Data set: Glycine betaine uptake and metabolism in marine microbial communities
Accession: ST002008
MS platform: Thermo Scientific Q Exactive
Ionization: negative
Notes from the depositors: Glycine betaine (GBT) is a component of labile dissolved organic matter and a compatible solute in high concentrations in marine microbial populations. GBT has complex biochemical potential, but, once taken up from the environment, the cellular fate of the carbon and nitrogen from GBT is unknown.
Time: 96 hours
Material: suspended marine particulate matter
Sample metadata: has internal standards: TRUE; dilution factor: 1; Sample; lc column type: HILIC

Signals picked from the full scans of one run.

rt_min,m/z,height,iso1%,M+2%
6.03,100.039,1.1e5,-,-
6.05,60.869,6.9e5,-,-
6.06,114.935,6.6e5,-,-
6.06,115.039,1.5e5,-,-
6.08,120.056,5.1e5,-,-
6.08,105.045,4.6e5,-,-
6.08,133.051,2.8e5,-,-
6.08,96.055,2.2e5,-,-
6.09,145.051,5.7e5,-,-
6.09,175.062,2.2e5,-,-
6.09,146.071,1.5e5,-,-
6.11,560.875,2.1e5,-,-
6.12,61.004,3.2e5,-,-
6.12,61.010,1.4e5,-,-
6.12,123.901,1.2e5,-,-
6.14,92.024,5.7e5,-,-
6.14,157.051,4.3e5,-,-
6.14,136.051,3.9e5,-,-
6.14,186.078,3.8e5,-,-
6.14,159.067,3.6e5,-,-
6.14,122.035,2.5e5,-,-
6.14,144.056,2.3e5,-,-
6.14,162.066,1.8e5,-,-
6.14,190.073,1.5e5,-,-
6.16,61.027,2.4e5,-,-
6.16,90.970,1.1e5,-,-
6.16,128.034,1.0e5,-,-
6.19,61.036,3.3e5,-,-
6.19,92.049,1.6e5,-,-
6.20,63.999,1.4e5,-,-
6.22,114.935,6.6e5,-,-
6.23,141.000,1.1e5,-,-
6.25,100.039,1.0e5,-,-
6.27,129.091,2.1e5,-,-
6.27,72.008,1.6e5,-,-
6.27,87.008,1.3e5,-,-
6.28,145.051,6.9e5,-,-
6.28,130.040,5.1e5,-,-
6.28,121.051,4.8e5,-,-
6.28,171.067,4.5e5,-,-
6.28,157.051,4.0e5,-,-
6.28,131.035,3.5e5,-,-
6.28,189.077,1.9e5,-,-
6.28,134.071,1.7e5,-,-
6.30,126.997,5.3e5,-,-
6.30,60.980,4.9e5,-,-
6.31,110.035,2.7e5,-,-
6.31,96.008,1.2e5,-,-
6.34,126.997,5.4e5,-,-
6.34,61.998,2.0e5,-,-
6.36,60.979,2.8e5,-,-
6.36,88.003,1.4e5,-,-
6.39,61.027,3.2e5,-,-
6.39,60.978,2.3e5,-,-
6.39,63.999,1.8e5,-,-
6.40,144.056,1.6e5,-,-
6.42,114.935,6.0e5,-,-
6.42,60.957,3.3e5,-,-
6.42,154.086,1.4e5,-,-
6.43,126.997,7.3e5,-,-
6.43,125.994,2.3e5,-,-
6.43,137.939,1.7e5,-,-
6.45,208.061,9.3e4,-,-
6.47,112.984,1.4e5,-,-
6.47,146.024,1.0e5,-,-
6.47,80.916,9.2e4,-,-
6.48,311.169,1.6e5,-,-
6.48,214.080,1.4e5,-,-
6.48,141.000,1.1e5,-,-
6.50,131.035,8.3e5,-,-
6.50,118.040,7.3e5,-,-
6.50,162.066,3.7e5,-,-
6.50,227.906,2.1e5,-,-
6.50,188.093,1.3e5,-,-
6.50,106.980,1.2e5,-,-
6.51,126.986,3.1e5,-,-
6.53,227.201,1.6e5,-,-
6.53,209.968,1.2e5,-,-
6.53,157.011,1.1e5,-,-
6.54,126.997,7.9e5,-,-
6.54,175.062,3.7e5,-,-
6.54,76.969,3.7e5,-,-
6.54,173.046,1.7e5,-,-
6.56,87.008,9.9e4,-,-
6.57,133.051,8.3e5,-,-
6.57,110.035,8.1e5,-,-
6.57,148.051,8.0e5,-,-
6.57,159.067,7.5e5,-,-
6.57,157.051,7.3e5,-,-
6.57,186.078,7.3e5,-,-
6.57,111.055,7.1e5,-,-
6.57,134.035,6.9e5,-,-
6.57,138.066,6.9e5,-,-
6.57,124.050,6.8e5,-,-
6.57,81.045,6.4e5,-,-
6.57,150.066,6.4e5,-,-
6.57,147.067,5.9e5,-,-
6.57,122.035,5.5e5,-,-
6.57,95.024,5.0e5,-,-
6.57,99.019,4.7e5,-,-
6.57,173.082,4.5e5,-,-
6.57,96.056,4.4e5,-,-
6.57,146.071,4.1e5,-,-
6.57,177.077,3.9e5,-,-
6.57,108.056,3.9e5,-,-
6.57,189.077,3.8e5,-,-
6.57,149.046,3.2e5,-,-
6.57,114.018,2.7e5,-,-
6.57,61.004,2.6e5,-,-
6.57,200.094,2.6e5,-,-
6.57,60.979,2.3e5,-,-
6.57,214.080,2.0e5,-,-
6.57,137.035,1.8e5,-,-
6.57,74.023,1.8e5,-,-
6.57,272.972,1.3e5,-,-
6.59,61.009,1.5e5,-,-
6.59,117.927,1.3e5,-,-
6.60,210.059,2.5e5,-,-
6.60,172.957,1.1e5,-,-
6.62,239.140,1.5e5,-,-
6.62,100.003,9.9e4,-,-
6.63,560.876,2.2e5,-,-
6.63,74.993,1.1e5,-,-
6.65,163.061,4.3e5,-,-
6.65,239.113,8.2e4,-,-
6.67,135.030,1.7e5,-,-
6.67,101.023,1.3e5,-,-
6.68,131.035,5.3e5,-,-
6.68,130.040,5.1e5,-,-
6.68,194.905,1.5e5,-,-
6.68,96.959,9.3e4,-,-
6.70,138.019,1.9e5,-,-
6.70,79.956,1.4e5,-,-
6.70,228.932,1.1e5,-,-
6.71,114.935,6.3e5,-,-
6.71,186.965,1.6e5,-,-
6.71,61.991,1.5e5,-,-
6.71,162.959,1.4e5,-,-
6.71,144.957,1.1e5,-,-
6.73,237.124,5.3e5,-,-
6.73,115.075,4.2e5,-,-
6.74,227.902,2.2e5,-,-
6.76,60.957,3.5e5,-,-
6.76,60.973,1.5e5,-,-
6.77,114.935,4.8e5,-,-
6.77,164.034,1.9e5,-,-
6.77,96.976,1.2e5,-,-
6.79,120.056,5.7e5,-,-
6.79,145.051,5.4e5,-,-
6.79,118.040,4.2e5,-,-
6.79,131.035,4.2e5,-,-
6.79,136.051,2.8e5,-,-
6.79,159.067,2.5e5,-,-
6.81,60.869,7.1e5,-,-
6.81,88.003,1.9e5,-,-
6.85,117.018,1.1e5,-,-
6.87,252.884,1.1e5,-,-
6.87,239.140,1.1e5,-,-
6.88,140.918,7.1e5,-,-
6.91,114.935,5.3e5,-,-
6.91,226.899,1.2e5,-,-
6.91,87.019,1.1e5,-,-
6.93,60.869,6.8e5,-,-
6.93,135.944,4.0e5,-,-
6.93,63.999,1.6e5,-,-
6.93,102.055,1.3e5,-,-
6.95,61.036,2.9e5,-,-
6.95,61.010,1.8e5,-,-
6.96,227.905,2.3e5,-,-
6.98,92.049,1.5e5,-,-
6.99,218.896,1.6e5,-,-
7.01,65.997,2.2e5,-,-
7.02,61.002,6.2e5,-,-
7.02,358.874,1.4e5,-,-
7.04,76.987,1.7e5,-,-
7.06,220.766,1.9e5,-,-
7.06,178.847,1.5e5,-,-
7.07,160.842,5.2e5,-,-
7.10,130.040,7.3e5,-,-
7.10,171.067,6.3e5,-,-
7.10,134.035,6.2e5,-,-
7.10,118.040,5.9e5,-,-
7.10,198.078,2.9e5,-,-
7.12,68.013,7.8e5,-,-
7.12,121.051,7.7e5,-,-
7.12,131.035,7.7e5,-,-
7.12,136.051,7.6e5,-,-
7.12,133.051,7.5e5,-,-
7.12,105.045,7.2e5,-,-
7.12,82.029,6.7e5,-,-
7.12,123.055,6.4e5,-,-
7.12,148.051,6.4e5,-,-
7.12,159.067,6.2e5,-,-
7.12,163.062,6.1e5,-,-
7.12,157.051,6.0e5,-,-
7.12,111.055,5.8e5,-,-
7.12,122.035,5.7e5,-,-
7.12,81.045,5.4e5,-,-
7.12,147.067,5.4e5,-,-
7.12,99.019,5.2e5,-,-
